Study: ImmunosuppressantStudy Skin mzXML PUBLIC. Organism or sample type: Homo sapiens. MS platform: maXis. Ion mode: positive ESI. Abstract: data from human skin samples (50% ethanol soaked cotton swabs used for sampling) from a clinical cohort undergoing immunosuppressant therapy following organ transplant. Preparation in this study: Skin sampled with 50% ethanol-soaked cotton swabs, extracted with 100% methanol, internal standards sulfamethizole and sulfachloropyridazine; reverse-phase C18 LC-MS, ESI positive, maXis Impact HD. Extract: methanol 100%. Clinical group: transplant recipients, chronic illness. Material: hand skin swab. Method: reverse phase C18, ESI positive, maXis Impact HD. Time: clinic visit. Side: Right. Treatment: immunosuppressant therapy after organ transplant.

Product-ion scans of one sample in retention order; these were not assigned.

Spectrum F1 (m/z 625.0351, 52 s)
#m/z (Th),Relative intensity
623.0311,30.8
622.0285,100.0
558.0149,5.9
541.0083,4.9
540.0054,15.8
477.9879,6.5
475.9934,4.4
393.9713,4.2

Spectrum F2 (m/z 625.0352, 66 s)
#m/z (Th),Relative intensity
623.0300,31.6
622.0285,100.0
558.0135,5.2
541.0093,4.3
540.0054,15.3
477.9875,5.9
475.9931,4.5
393.9716,4.4

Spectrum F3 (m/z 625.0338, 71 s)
#m/z (Th),Relative intensity
623.0309,32.3
622.0284,100.0
558.0162,5.2
541.0090,5.1
540.0048,15.2
477.9884,5.6
475.9922,4.6
393.9709,4.5

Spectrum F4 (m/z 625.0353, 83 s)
#m/z (Th),Relative intensity
623.0308,33.8
622.0286,100.0
558.0163,6.6
541.0089,4.4
540.0058,13.9
477.9868,5.5
475.9934,4.1
455.9872,4.7
413.9757,4.9
393.9709,4.2

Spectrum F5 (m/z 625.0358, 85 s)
#m/z (Th),Relative intensity
623.0303,37.7
622.0284,100.0
558.0172,4.7
541.0067,5.1
540.0052,15.9
477.9886,7.6
475.9923,5.1
393.9706,5.4

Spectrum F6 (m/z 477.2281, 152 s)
#m/z (Th),Relative intensity
477.2301,100.0
459.1992,9.7
269.1339,10.7
251.1309,9.2
245.1190,9.7
231.0866,9.0
193.0572,8.8
160.0302,8.8
137.0558,9.2
107.0472,13.7

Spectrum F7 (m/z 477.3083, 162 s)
#m/z (Th),Relative intensity
280.1393,54.2
279.1355,48.6
267.1596,47.2
237.0907,36.1
201.0167,33.3
177.1173,34.0
174.0597,31.9
167.1206,30.6
90.0632,41.7
89.0601,100.0

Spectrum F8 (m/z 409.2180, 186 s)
#m/z (Th),Relative intensity
409.2209,100.0
407.2025,46.3
391.2111,17.2
389.1906,8.9
331.1470,11.3
265.1474,9.1
246.1240,8.5
223.0923,8.0
160.0579,8.0
149.0986,8.7

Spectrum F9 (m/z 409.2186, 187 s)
#m/z (Th),Relative intensity
409.2189,100.0
407.2032,30.4
393.2314,9.9
391.2051,10.4
244.1815,8.6
229.0810,11.9
229.0237,8.8
188.1184,9.5
147.1137,8.6
135.0824,10.6

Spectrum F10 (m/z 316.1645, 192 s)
#m/z (Th),Relative intensity
197.0582,6.6
193.0394,5.7
153.1305,6.4
134.0631,9.0
133.0638,45.3
125.1198,5.7
108.0517,8.2
107.0481,100.0
105.0701,11.1
91.0533,5.5

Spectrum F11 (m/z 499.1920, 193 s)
#m/z (Th),Relative intensity
499.1920,100.0
497.1732,8.7
479.2616,6.6
319.1574,6.6
261.1203,6.0
243.0843,7.1
181.0503,11.5
161.0951,7.1
107.0507,9.8
99.0816,6.5

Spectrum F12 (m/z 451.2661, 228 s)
#m/z (Th),Relative intensity
451.2650,100.0
449.2521,32.4
449.2197,15.2
433.2588,13.0
265.1429,10.4
251.1253,16.8
209.0779,8.8
189.1248,11.2
123.0788,15.0
121.0984,8.6

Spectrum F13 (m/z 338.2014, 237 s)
#m/z (Th),Relative intensity
338.2014,100.0
336.1841,39.8
320.1933,54.6
319.1916,68.2
257.1067,38.6
226.0586,39.8
173.1308,39.8
167.0694,52.3
111.0803,45.4
107.0849,44.3

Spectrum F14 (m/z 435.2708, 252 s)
#m/z (Th),Relative intensity
435.2702,100.0
433.2577,27.5
433.2184,16.5
417.2629,25.8
377.2296,23.0
291.1958,14.6
263.0834,13.4
245.1382,13.4
209.1169,12.7
147.0780,16.3

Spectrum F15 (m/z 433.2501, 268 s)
#m/z (Th),Relative intensity
433.2538,100.0
431.2482,41.8
415.2372,27.0
303.1786,26.5
245.1406,37.6
228.1285,25.4
227.1286,38.6
171.1000,45.0
125.0965,28.6
107.0829,27.5

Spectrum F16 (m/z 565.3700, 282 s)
#m/z (Th),Relative intensity
565.3696,100.0
563.3596,80.6
562.3056,14.7
505.3070,18.6
409.2540,16.9
359.1931,15.8
321.1609,17.2
181.0856,15.2
177.0513,29.9
163.1094,14.7

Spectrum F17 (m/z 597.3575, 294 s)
#m/z (Th),Relative intensity
597.3608,100.0
595.3389,23.8
423.2031,16.7
409.1843,10.0
293.1835,10.8
273.1823,12.7
268.1630,12.5
228.1295,10.0
161.1330,9.8
135.0783,11.2

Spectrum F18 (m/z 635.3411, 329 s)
#m/z (Th),Relative intensity
635.3391,100.0
633.3960,8.8
633.3471,15.4
475.2318,10.3
447.2309,10.9
409.2182,15.0
249.1109,22.5
227.1272,23.7
209.1152,7.2
171.1016,8.8

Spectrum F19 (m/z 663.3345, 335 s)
#m/z (Th),Relative intensity
663.3296,100.0
661.3835,22.1
475.2291,36.7
437.2095,22.4
355.1517,22.9
249.1107,54.7
227.1251,15.8
189.1123,15.3
132.0885,13.9
125.0923,16.5

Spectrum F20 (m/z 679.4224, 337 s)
#m/z (Th),Relative intensity
679.4192,100.0
677.3731,32.5
437.2706,11.9
371.1785,15.6
355.1521,24.3
341.2622,12.4
253.2143,22.2
203.1051,18.0
177.0917,15.9
125.0975,13.5

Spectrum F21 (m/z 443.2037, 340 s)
#m/z (Th),Relative intensity
443.2033,100.0
363.2456,7.5
324.6956,7.6
195.1451,10.6
195.1245,15.1
162.1330,8.2
145.1032,10.1
142.9368,16.4
123.0819,7.3
89.0587,7.6

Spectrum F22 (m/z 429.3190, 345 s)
#m/z (Th),Relative intensity
429.3180,100.0
412.1793,17.2
393.2298,9.3
331.2181,11.5
305.2019,17.9
287.1859,14.5
241.1508,9.3
113.0600,9.3
112.0206,9.8
103.9308,9.6

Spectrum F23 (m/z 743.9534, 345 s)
#m/z (Th),Relative intensity
437.2306,5.9
349.1758,6.0
239.1458,7.4
228.2040,19.5
227.2001,100.0
227.1294,8.6
213.1171,4.8
153.0960,5.4
133.0847,6.4
89.0581,6.2

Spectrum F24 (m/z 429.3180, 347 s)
#m/z (Th),Relative intensity
429.3178,100.0
423.1837,8.8
343.1880,9.5
331.2127,29.6
305.2025,11.3
265.1064,8.8
192.1439,9.0
185.1340,9.0
139.1121,8.8
104.1116,8.5

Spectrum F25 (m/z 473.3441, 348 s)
#m/z (Th),Relative intensity
473.3434,100.0
435.3466,6.7
378.7152,6.7
326.1828,6.9
219.2187,8.4
199.0901,6.5
193.1223,6.5
191.0715,11.4
183.0992,6.7
79.0539,6.5

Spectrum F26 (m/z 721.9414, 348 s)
#m/z (Th),Relative intensity
719.4318,7.9
437.2312,7.1
399.1807,8.2
341.2659,8.1
297.2391,7.1
287.1425,8.7
228.2034,25.1
227.2003,100.0
133.0847,12.2
89.0606,7.2

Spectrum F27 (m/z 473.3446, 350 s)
#m/z (Th),Relative intensity
473.3443,100.0
453.3207,7.9
339.2299,8.2
275.1888,9.3
240.9312,7.9
227.1470,7.9
214.1862,8.8
187.1101,8.2
143.1092,15.7
135.0806,9.5

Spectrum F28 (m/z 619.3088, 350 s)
#m/z (Th),Relative intensity
619.3084,100.0
558.0182,13.9
540.0049,38.8
499.3613,7.3
477.9884,22.1
475.9923,8.7
455.9850,6.2
415.9713,6.9
413.9788,5.5
393.9706,10.3

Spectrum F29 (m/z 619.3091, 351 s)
#m/z (Th),Relative intensity
619.3090,100.0
558.0155,10.9
540.0063,45.3
499.3604,11.2
477.9890,21.6
475.9939,11.7
455.9854,9.0
415.9738,8.5
393.9709,11.7
331.9559,7.8

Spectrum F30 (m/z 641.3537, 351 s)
#m/z (Th),Relative intensity
639.3337,5.2
564.3997,4.5
563.4090,11.5
562.3997,28.1
561.3954,100.0
561.3155,5.8
227.2051,9.0
227.1265,4.2
133.0883,4.1
107.0850,4.7

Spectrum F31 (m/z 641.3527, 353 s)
#m/z (Th),Relative intensity
639.3322,5.8
563.4046,8.6
562.3994,21.4
561.3972,100.0
399.2455,5.0
228.1295,4.8
227.2019,11.3
147.1161,4.1

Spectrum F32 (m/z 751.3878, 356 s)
#m/z (Th),Relative intensity
751.3875,100.0
749.4029,10.9
651.4451,8.7
650.4409,13.1
649.4492,7.1
493.2741,5.3
243.1184,7.1
227.1241,7.7
215.1161,5.7
125.0574,8.1

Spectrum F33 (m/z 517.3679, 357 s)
#m/z (Th),Relative intensity
515.3743,53.0
484.3364,54.2
468.8094,54.2
468.2957,78.3
313.2160,60.2
275.0782,61.5
227.2070,55.4
227.1281,72.3
184.0722,100.0
125.0959,66.3

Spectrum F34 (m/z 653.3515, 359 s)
#m/z (Th),Relative intensity
653.3521,100.0
651.3726,16.8
650.4147,24.7
465.2450,34.0
437.2147,16.8
339.1588,18.8
239.1269,19.2
227.1266,20.8
211.0933,19.0
125.0946,15.9

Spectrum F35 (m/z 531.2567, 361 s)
#m/z (Th),Relative intensity
531.2587,100.0
497.3119,5.5
413.3077,6.1
411.3059,10.7
227.2007,5.5
169.1969,7.5
142.9366,14.6
133.0860,6.5
125.1003,9.2
89.0606,7.5

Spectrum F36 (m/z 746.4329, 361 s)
#m/z (Th),Relative intensity
651.4565,16.1
650.4526,40.1
650.4017,6.3
649.6192,6.6
649.4482,100.0
429.3236,5.3
399.2302,5.6
291.1963,5.3
227.1289,10.5
189.1120,6.9

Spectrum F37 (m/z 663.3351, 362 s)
#m/z (Th),Relative intensity
663.3354,100.0
562.3942,1.8
561.3882,3.2
543.3901,4.2
519.3245,1.9
337.2388,1.9
279.1748,2.2
271.1784,2.0
268.1730,2.2
175.0966,1.7

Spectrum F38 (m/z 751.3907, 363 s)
#m/z (Th),Relative intensity
751.3879,100.0
749.4305,11.1
748.4476,8.5
748.4097,9.3
651.4529,8.6
649.4517,6.5
554.3500,6.4
233.1561,6.4
184.0734,10.3
125.0969,6.4

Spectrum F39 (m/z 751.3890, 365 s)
#m/z (Th),Relative intensity
751.3908,100.0
749.4426,8.6
651.4445,10.5
650.4538,9.3
649.4528,7.0
275.2060,4.9
239.1479,5.7
188.1048,5.4
177.0896,5.3
167.1026,6.2

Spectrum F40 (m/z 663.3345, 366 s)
#m/z (Th),Relative intensity
663.3350,100.0
661.4059,1.6
661.3628,1.7
563.4074,2.6
562.3983,1.9
544.3907,1.8
543.3876,5.3
227.1221,1.6
171.1010,2.0
95.0849,1.6

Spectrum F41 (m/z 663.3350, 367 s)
#m/z (Th),Relative intensity
663.3344,100.0
661.4079,1.9
660.3941,3.8
563.3985,1.3
545.3996,1.6
544.3911,1.8
543.3854,5.1
227.1308,1.9
203.1417,1.4
107.0863,1.2

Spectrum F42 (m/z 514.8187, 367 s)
#m/z (Th),Relative intensity
487.3202,4.7
435.2166,7.0
279.1857,4.3
267.1661,4.3
242.2880,6.2
229.2067,5.4
228.2042,11.9
227.2008,100.0
182.0794,4.2
137.0954,4.4

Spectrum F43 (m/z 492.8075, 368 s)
#m/z (Th),Relative intensity
491.3025,5.6
443.7889,4.1
304.1415,5.6
287.1464,4.6
228.2034,16.2
227.1998,100.0
184.0728,8.2
137.0590,4.8
99.0470,4.5

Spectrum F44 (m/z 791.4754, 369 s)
#m/z (Th),Relative intensity
791.4753,100.0
789.4578,2.9
789.3923,2.2
788.5287,2.4
695.4792,4.8
694.4777,16.4
693.4748,38.1
228.2050,8.0
227.2009,9.1
227.1299,2.3

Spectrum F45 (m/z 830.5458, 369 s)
#m/z (Th),Relative intensity
830.5438,5.9
737.5056,12.9
733.5524,4.6
732.5471,5.6
469.3545,5.8
229.2074,5.3
228.2047,12.1
227.2001,100.0
133.0850,8.8
111.0430,4.4

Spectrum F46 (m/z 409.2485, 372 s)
#m/z (Th),Relative intensity
283.2231,13.0
227.2011,100.0
207.1301,11.9
195.0394,12.3
189.0399,13.6
183.1423,13.0
163.1438,11.3
153.0713,11.3
145.0920,12.3
143.0909,13.6

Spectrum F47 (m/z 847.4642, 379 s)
#m/z (Th),Relative intensity
847.4622,100.0
591.2344,22.4
515.2678,10.4
284.2786,9.8
283.2642,18.1
255.2339,17.5
246.1379,11.3
245.1379,14.4
227.1275,11.9
177.1128,10.9

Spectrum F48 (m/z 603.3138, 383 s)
#m/z (Th),Relative intensity
603.3142,100.0
601.3777,9.5
600.8824,14.8
600.3868,11.2
475.2415,9.0
384.2304,6.6
306.1435,9.1
227.1272,8.3
191.1431,6.9
159.1152,7.4

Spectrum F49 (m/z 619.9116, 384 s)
#m/z (Th),Relative intensity
558.0138,37.7
540.0047,100.0
477.9875,41.6
475.9943,18.7
455.9855,35.3
415.9746,11.7
413.9780,17.3
393.9722,24.7
351.9619,10.8
331.9546,14.2

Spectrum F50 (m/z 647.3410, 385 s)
#m/z (Th),Relative intensity
647.3403,100.0
645.3896,6.0
545.3093,3.3
527.3881,9.1
415.1355,3.5
335.1890,3.3
227.1271,3.7
171.1042,5.3
159.1160,3.8
133.0879,9.3

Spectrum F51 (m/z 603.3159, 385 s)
#m/z (Th),Relative intensity
603.3152,100.0
483.3659,18.4
471.2325,7.2
245.1335,7.7
235.1397,7.7
227.1273,11.0
201.1269,7.4
167.1489,7.2
147.1195,7.6
123.1185,11.6

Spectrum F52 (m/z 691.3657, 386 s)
#m/z (Th),Relative intensity
691.3652,100.0
689.4219,3.9
639.4222,3.1
591.4356,3.8
369.2198,2.9
283.2648,3.6
245.1364,4.9
227.1258,5.7
171.1036,4.0
133.0899,5.4

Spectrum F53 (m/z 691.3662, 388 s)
#m/z (Th),Relative intensity
691.3671,100.0
589.4277,3.6
571.4105,3.0
333.1992,2.9
283.2582,3.1
253.1468,2.9
203.1420,3.1
159.0794,3.3
133.0837,2.9
107.0852,4.0

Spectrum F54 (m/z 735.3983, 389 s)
#m/z (Th),Relative intensity
735.3928,100.0
733.5002,10.2
733.4506,9.2
733.4153,14.9
635.4641,6.8
634.4494,4.7
228.1334,4.7
191.1157,4.6
177.1124,8.6
133.0876,4.5

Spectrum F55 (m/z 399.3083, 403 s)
#m/z (Th),Relative intensity
399.3070,100.0
310.3085,2.0
309.2778,1.9
297.2980,6.8
296.2938,30.6
283.2655,3.9
255.2316,1.8
149.0962,1.6
112.0859,1.9
95.0845,2.6

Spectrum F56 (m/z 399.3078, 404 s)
#m/z (Th),Relative intensity
399.3062,100.0
340.3569,2.3
309.2794,5.1
297.2995,8.7
296.2944,40.8
283.2586,2.3
259.1129,1.8
161.1380,1.8
127.1056,1.9
97.1020,2.4

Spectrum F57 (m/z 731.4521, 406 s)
#m/z (Th),Relative intensity
731.4519,100.0
729.4364,8.2
634.4578,17.7
633.4551,41.8
311.2931,5.5
284.2712,4.7
283.2611,9.0
255.2326,5.4
227.1265,5.6
89.0586,4.9

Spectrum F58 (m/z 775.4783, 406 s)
#m/z (Th),Relative intensity
775.4803,100.0
679.4815,10.9
678.4789,12.4
677.4793,45.8
283.2615,37.5
256.2342,7.7
255.2295,13.4
221.1364,8.2
133.0853,9.1
99.0439,7.6

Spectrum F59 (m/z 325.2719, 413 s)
#m/z (Th),Relative intensity
237.0889,6.7
195.0311,7.3
187.2234,11.0
186.2215,100.0
186.1787,8.2
184.2037,31.0
135.1105,8.2
121.0962,6.7
97.0661,6.9
95.0809,7.5

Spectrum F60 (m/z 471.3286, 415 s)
#m/z (Th),Relative intensity
471.3288,100.0
469.3200,5.5
413.1172,4.4
395.2698,3.9
255.2399,4.2
233.1437,3.9
173.1440,4.0
171.0957,4.0
133.1135,4.2
121.1027,4.2

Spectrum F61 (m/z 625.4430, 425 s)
#m/z (Th),Relative intensity
623.0309,47.9
622.9539,5.1
622.0290,100.0
558.0152,6.0
541.0098,8.1
540.0026,12.3
477.9906,7.6
457.9829,6.9
438.3387,5.6
393.9713,7.1

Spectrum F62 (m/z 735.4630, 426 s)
#m/z (Th),Relative intensity
735.4667,100.0
733.4447,38.9
732.4347,17.1
717.4557,25.7
312.3643,15.5
311.2912,23.5
227.1282,23.2
184.0734,16.0
133.0826,14.6
89.0608,18.0

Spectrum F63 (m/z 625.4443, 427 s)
#m/z (Th),Relative intensity
623.0309,42.6
622.0278,100.0
559.0173,5.3
541.0047,8.5
540.0079,14.6
477.9866,4.6
475.9961,4.0
393.9728,5.7
331.9573,4.0
311.2935,5.3

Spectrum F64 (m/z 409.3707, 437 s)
#m/z (Th),Relative intensity
327.0819,76.2
205.1917,82.5
195.1254,93.7
188.1377,52.4
177.1157,66.7
151.0969,55.6
133.0870,100.0
119.0885,55.6
107.0864,63.5
93.0761,57.1

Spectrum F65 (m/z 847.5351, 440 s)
#m/z (Th),Relative intensity
847.5374,100.0
845.5557,11.4
845.5167,8.9
750.5508,10.9
545.3431,14.5
312.3600,9.9
311.2939,14.3
285.2661,9.0
284.2684,16.2
283.2625,16.7

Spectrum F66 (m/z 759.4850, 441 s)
#m/z (Th),Relative intensity
759.4832,100.0
757.4856,7.0
757.4442,6.9
715.4089,7.2
662.5296,4.9
661.4833,5.1
312.2943,4.7
311.2945,10.9
283.2612,9.9
227.1279,4.8

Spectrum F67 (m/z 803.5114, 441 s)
#m/z (Th),Relative intensity
803.5109,100.0
705.5057,11.1
312.2943,11.1
311.2930,14.5
293.2169,11.1
284.2682,11.9
283.2643,18.7
265.1682,11.5
189.1108,14.5
177.1118,11.3

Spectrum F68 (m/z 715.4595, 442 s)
#m/z (Th),Relative intensity
715.4600,100.0
713.4487,7.7
455.3787,6.5
417.2276,7.8
335.1786,6.7
321.2567,7.4
227.1276,8.9
199.0904,8.7
189.1129,7.9
177.1102,7.2

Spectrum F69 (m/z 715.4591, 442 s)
#m/z (Th),Relative intensity
715.4569,100.0
713.4583,18.8
617.4632,13.1
417.2274,22.0
415.2283,12.6
311.2938,14.8
189.1107,14.6
133.0851,18.8
121.1028,15.1
113.0558,14.8

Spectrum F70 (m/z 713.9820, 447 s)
#m/z (Th),Relative intensity
333.1895,31.4
312.3007,25.2
311.2967,27.2
309.1898,24.8
283.2612,61.4
227.1288,40.0
177.1117,71.4
133.0855,100.0
107.0835,23.4
89.0581,36.2

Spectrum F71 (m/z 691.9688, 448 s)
#m/z (Th),Relative intensity
690.4272,20.7
689.4207,19.4
421.2425,22.6
377.2179,51.8
333.1877,30.8
283.1753,32.4
221.1372,28.9
177.1114,100.0
133.0862,83.9
89.0592,50.4

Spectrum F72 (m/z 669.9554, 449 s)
#m/z (Th),Relative intensity
667.4633,23.8
377.2179,45.2
333.1867,29.9
289.1618,23.8
283.2640,58.3
221.1367,34.0
184.0762,21.7
177.1124,60.1
133.0854,100.0
89.0594,68.0

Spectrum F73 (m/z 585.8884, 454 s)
#m/z (Th),Relative intensity
585.8810,9.5
584.3804,100.0
570.5248,8.9
558.0082,6.8
455.2481,5.5
207.0960,6.5
199.1348,5.5
166.0926,5.2
133.0858,9.0
89.0574,5.5

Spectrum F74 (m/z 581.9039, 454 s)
#m/z (Th),Relative intensity
579.3954,73.6
377.2155,33.5
333.1870,51.8
283.1777,38.1
267.1189,36.0
221.1360,31.5
177.1141,73.6
133.0853,100.0
117.0901,27.9
89.0588,60.9

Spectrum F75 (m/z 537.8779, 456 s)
#m/z (Th),Relative intensity
525.2910,22.5
377.2137,53.0
375.1994,23.2
333.1882,36.8
263.1602,24.8
221.1385,28.9
177.1103,48.9
133.0857,100.0
89.0585,36.8
85.0994,23.5

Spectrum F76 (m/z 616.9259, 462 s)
#m/z (Th),Relative intensity
613.9096,44.7
613.3411,29.4
428.3603,37.6
427.3545,100.0
377.2205,26.6
333.1878,31.6
319.1876,38.3
317.1717,52.8
177.1113,82.3
133.0866,91.5

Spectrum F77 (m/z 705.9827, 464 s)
#m/z (Th),Relative intensity
703.4372,32.5
421.2401,28.5
399.2651,20.8
377.2142,31.1
333.1903,38.8
289.1560,21.6
177.1129,47.0
144.0750,35.1
133.0844,100.0
89.0583,41.2

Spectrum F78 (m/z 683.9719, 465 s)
#m/z (Th),Relative intensity
421.2387,17.1
377.2133,22.6
333.1897,24.6
221.1419,20.2
177.1134,100.0
166.0911,16.8
133.0858,94.9
127.1465,19.8
117.0909,26.0
89.0584,41.4

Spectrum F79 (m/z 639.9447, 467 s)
#m/z (Th),Relative intensity
637.4340,24.2
465.2666,23.4
421.2429,24.7
377.2121,40.7
334.1922,22.6
333.1884,41.2
283.1748,23.1
177.1120,82.7
133.0858,100.0
89.0579,72.9

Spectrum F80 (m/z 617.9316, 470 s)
#m/z (Th),Relative intensity
613.3448,31.3
540.0066,65.4
477.9880,32.3
377.2142,49.3
283.1784,27.9
178.1159,28.3
177.1114,100.0
144.0785,35.9
133.0858,92.9
89.0599,43.8

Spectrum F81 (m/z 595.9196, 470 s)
#m/z (Th),Relative intensity
569.3214,22.2
421.2388,21.3
377.2167,24.0
375.2019,21.5
333.1898,43.8
289.1670,21.8
177.1126,52.1
133.0843,100.0
97.0992,22.9
89.0588,38.8

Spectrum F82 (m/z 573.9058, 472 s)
#m/z (Th),Relative intensity
569.3216,33.8
457.3163,16.1
419.2186,19.3
377.2119,20.2
333.1882,33.8
221.1376,21.7
177.1129,46.4
133.0855,100.0
111.1204,16.1
89.0583,36.6

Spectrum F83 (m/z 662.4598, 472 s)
#m/z (Th),Relative intensity
421.2412,30.1
419.2264,19.6
377.2142,36.1
333.1876,24.0
283.1722,34.7
221.1386,23.0
177.1112,99.0
133.0860,100.0
117.0910,19.1
89.0588,36.4

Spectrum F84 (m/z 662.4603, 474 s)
#m/z (Th),Relative intensity
657.3660,23.5
421.2405,36.3
419.2198,32.0
377.2151,50.0
333.1877,61.6
221.1382,30.2
177.1117,87.3
133.0850,100.0
89.0584,56.6
87.0453,22.8

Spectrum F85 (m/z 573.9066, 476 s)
#m/z (Th),Relative intensity
569.3124,22.1
377.2135,30.6
375.1977,14.7
333.1878,25.8
283.1747,18.6
221.1367,22.9
177.1128,51.3
144.0789,14.6
133.0853,100.0
89.0602,55.4

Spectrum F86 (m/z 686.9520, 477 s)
#m/z (Th),Relative intensity
686.9506,100.0
657.3682,4.1
421.2430,3.5
377.2158,5.0
333.1908,5.6
283.1733,3.6
221.1384,4.2
177.1119,8.5
133.0856,10.2
89.0583,6.1

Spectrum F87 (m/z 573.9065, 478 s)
#m/z (Th),Relative intensity
570.3150,28.4
569.3134,39.4
525.2935,26.5
421.2433,46.0
377.2144,40.8
333.1868,51.7
283.1732,34.7
177.1116,90.9
133.0858,100.0
89.0590,52.3

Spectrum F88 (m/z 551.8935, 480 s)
#m/z (Th),Relative intensity
525.2845,45.7
481.2578,33.2
377.2154,47.0
375.2029,28.9
333.1906,47.2
283.1749,27.9
221.1372,47.5
177.1120,100.0
133.0858,76.1
89.0594,53.0

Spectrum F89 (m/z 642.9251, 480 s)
#m/z (Th),Relative intensity
642.9257,100.0
640.9086,19.0
640.4056,14.2
377.2123,13.8
333.1887,13.6
283.1759,6.6
177.1123,9.4
144.0777,5.7
133.0866,12.9
89.0609,8.1

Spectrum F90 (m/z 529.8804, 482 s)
#m/z (Th),Relative intensity
525.2879,74.2
507.2708,70.3
469.3466,61.7
375.2047,75.8
283.1779,84.4
221.1387,71.1
188.1103,60.9
177.1140,87.5
133.0862,100.0
89.0593,82.8

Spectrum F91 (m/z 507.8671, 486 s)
#m/z (Th),Relative intensity
482.2604,18.4
481.2622,60.4
463.2541,17.5
421.2420,39.4
377.2123,40.4
333.1901,55.5
289.1628,24.2
177.1125,52.6
133.0851,100.0
89.0600,38.8

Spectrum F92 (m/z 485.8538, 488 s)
#m/z (Th),Relative intensity
482.2624,25.3
481.2604,100.0
437.2349,55.8
421.2399,24.4
377.2155,40.7
333.1938,36.5
313.2762,37.5
177.1118,90.1
133.0853,82.4
89.0588,35.6

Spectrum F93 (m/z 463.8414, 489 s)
#m/z (Th),Relative intensity
437.2288,66.0
393.2141,52.4
333.1941,87.4
317.2819,35.9
215.1542,38.8
178.1229,44.7
177.1134,70.8
144.0748,69.9
133.0844,100.0
85.1006,53.4

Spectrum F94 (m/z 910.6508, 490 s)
#m/z (Th),Relative intensity
910.6514,100.0
908.5820,3.2
907.6169,2.6
627.4905,2.1
569.3414,2.0
437.1439,1.8
356.7069,2.0
346.3164,2.2
222.1406,2.5
133.0975,2.3

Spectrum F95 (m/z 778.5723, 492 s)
#m/z (Th),Relative intensity
778.5717,100.0
776.5373,1.4
776.4957,3.5
775.5167,2.9
758.6023,1.6

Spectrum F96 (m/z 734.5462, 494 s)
#m/z (Th),Relative intensity
734.5471,100.0
732.5101,3.0
731.4686,3.2
489.3515,1.8
414.2715,2.1
413.2687,3.7
391.2190,2.0
266.1130,1.8
233.1157,1.7
133.0847,2.3

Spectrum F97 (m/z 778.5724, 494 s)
#m/z (Th),Relative intensity
778.5729,100.0
776.5323,11.5
775.5681,17.0
775.5262,27.0
394.2968,11.3
297.1895,10.1
291.2002,9.5
233.1163,10.2
205.1198,10.8
151.1117,8.8

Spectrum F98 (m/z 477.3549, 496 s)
#m/z (Th),Relative intensity
477.3565,100.0
364.2047,6.7
363.1747,5.0
362.1953,16.2
361.1973,5.2
305.1270,6.5
257.1968,5.5
135.1133,5.5
125.0977,4.9
125.0621,4.9

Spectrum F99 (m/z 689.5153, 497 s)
#m/z (Th),Relative intensity
689.5146,100.0
687.4539,14.0
686.4402,8.6
533.3830,6.8
433.2250,6.4
397.2208,8.9
231.1264,5.5
229.1463,5.6
227.1249,11.7
97.1015,5.7

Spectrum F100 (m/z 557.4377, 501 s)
#m/z (Th),Relative intensity
557.4385,100.0
555.3988,4.3
554.8839,7.9
277.1419,6.4
263.1558,4.6
195.1369,3.8
188.0994,3.8
177.1174,3.9
161.0977,4.7
133.0852,5.5

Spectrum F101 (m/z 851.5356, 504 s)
#m/z (Th),Relative intensity
851.5343,100.0
849.5682,15.1
847.5536,7.0
603.4214,7.3
481.2607,7.3
451.3393,18.8
256.2316,12.1
255.2313,51.6
228.2061,13.9
227.2005,51.4

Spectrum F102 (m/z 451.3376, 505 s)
#m/z (Th),Relative intensity
451.3392,100.0
405.2954,10.3
296.3280,8.2
293.2371,9.4
255.9268,10.0
236.1363,7.8
179.1062,7.1
121.1013,7.5
109.0630,9.4
108.9041,7.8

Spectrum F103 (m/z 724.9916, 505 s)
#m/z (Th),Relative intensity
722.4822,52.7
721.4955,35.1
685.4362,34.2
451.3348,35.6
261.1682,42.4
227.2013,52.7
227.1308,30.7
199.1675,41.5
121.1001,30.2
87.0428,100.0

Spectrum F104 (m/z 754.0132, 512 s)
#m/z (Th),Relative intensity
752.4702,31.0
751.5054,27.1
649.4230,33.0
647.3903,25.1
203.1254,53.2
198.1165,25.1
197.1282,24.1
145.0898,25.1
117.0946,36.9
87.0435,100.0

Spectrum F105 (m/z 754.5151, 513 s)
#m/z (Th),Relative intensity
752.5117,22.2
751.5428,32.6
751.4943,28.9
501.2813,21.1
499.2631,24.4
457.2784,44.8
283.1530,23.0
203.1294,32.2
88.0486,25.6
87.0433,100.0

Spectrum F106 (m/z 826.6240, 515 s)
#m/z (Th),Relative intensity
824.5689,8.0
823.5491,16.3
399.2332,8.0
251.1989,8.2
228.2023,12.5
227.2003,100.0
227.1274,9.5
199.1705,9.9
133.0851,11.6
81.0603,8.5

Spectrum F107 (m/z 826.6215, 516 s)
#m/z (Th),Relative intensity
823.5696,12.3
823.5222,11.0
483.3682,11.5
283.2647,13.5
275.1610,9.2
255.2322,28.4
228.2042,14.7
227.1992,100.0
207.1418,9.4
189.1132,14.3

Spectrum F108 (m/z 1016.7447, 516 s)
#m/z (Th),Relative intensity
1016.7416,10.5
228.2040,18.6
227.2006,100.0

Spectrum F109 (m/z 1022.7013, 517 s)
#m/z (Th),Relative intensity
1022.7033,100.0
1020.7704,7.0
1020.6866,4.9
1020.1804,5.1
1019.7072,9.6
1019.6644,7.3
573.4147,5.1
229.2140,6.8
228.2027,17.7
227.2002,30.2

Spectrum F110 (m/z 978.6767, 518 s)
#m/z (Th),Relative intensity
978.6764,100.0
976.7385,2.1
976.6301,2.4
975.7150,4.2
975.6384,3.7
974.7194,1.7
559.5194,1.8
229.2059,4.7
228.2033,14.2
227.2017,20.2

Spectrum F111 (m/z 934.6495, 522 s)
#m/z (Th),Relative intensity
934.6494,100.0
932.6346,5.3
932.5816,8.7
932.0909,6.5
931.6030,7.9
930.6946,6.5
233.1122,6.1
229.2069,6.1
228.2044,17.4
227.1998,27.7

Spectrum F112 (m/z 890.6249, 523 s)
#m/z (Th),Relative intensity
890.6251,100.0
888.5726,1.2
888.5330,1.0
887.6591,1.7
887.6046,1.5
886.6736,1.1
230.2087,1.0
229.2071,3.9
228.2035,11.3
227.2000,14.4

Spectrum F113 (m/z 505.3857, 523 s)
#m/z (Th),Relative intensity
505.3859,100.0
503.2786,11.5
502.3451,6.2
458.2871,8.5
457.2790,9.3
250.1522,7.2
133.0838,7.8
125.0909,6.0
121.0985,6.2
108.0703,6.2

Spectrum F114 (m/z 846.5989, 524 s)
#m/z (Th),Relative intensity
846.5999,100.0
845.0865,1.9
844.5850,1.3
842.6443,1.1
229.2078,2.7
228.2040,6.9
227.2005,9.7

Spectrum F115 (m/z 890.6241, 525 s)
#m/z (Th),Relative intensity
890.6252,100.0
889.0647,8.6
888.5721,16.3
888.0659,33.3
887.5623,14.5
886.5881,12.5
229.2054,5.9
228.2031,15.0
227.2019,10.2
189.0769,7.7

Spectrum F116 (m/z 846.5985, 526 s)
#m/z (Th),Relative intensity
846.5980,100.0
845.0910,3.6
844.5738,8.8
844.0429,6.5
843.7316,2.2
843.5858,3.7
843.5383,7.7
229.2070,4.8
228.2037,13.7
227.2016,11.8

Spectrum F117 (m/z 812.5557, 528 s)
#m/z (Th),Relative intensity
812.5527,24.1
809.5319,26.5
591.3608,25.7
515.3225,23.7
320.2080,22.9
261.1668,24.9
203.1288,57.3
200.1207,32.8
175.1319,29.2
87.0434,100.0

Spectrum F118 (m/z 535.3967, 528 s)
#m/z (Th),Relative intensity
535.3955,100.0
533.3800,6.2
532.3666,3.2
489.3414,3.4
299.3062,9.1
283.2856,6.5
282.2794,33.4
281.2975,5.8
248.9283,3.4
184.1059,3.3
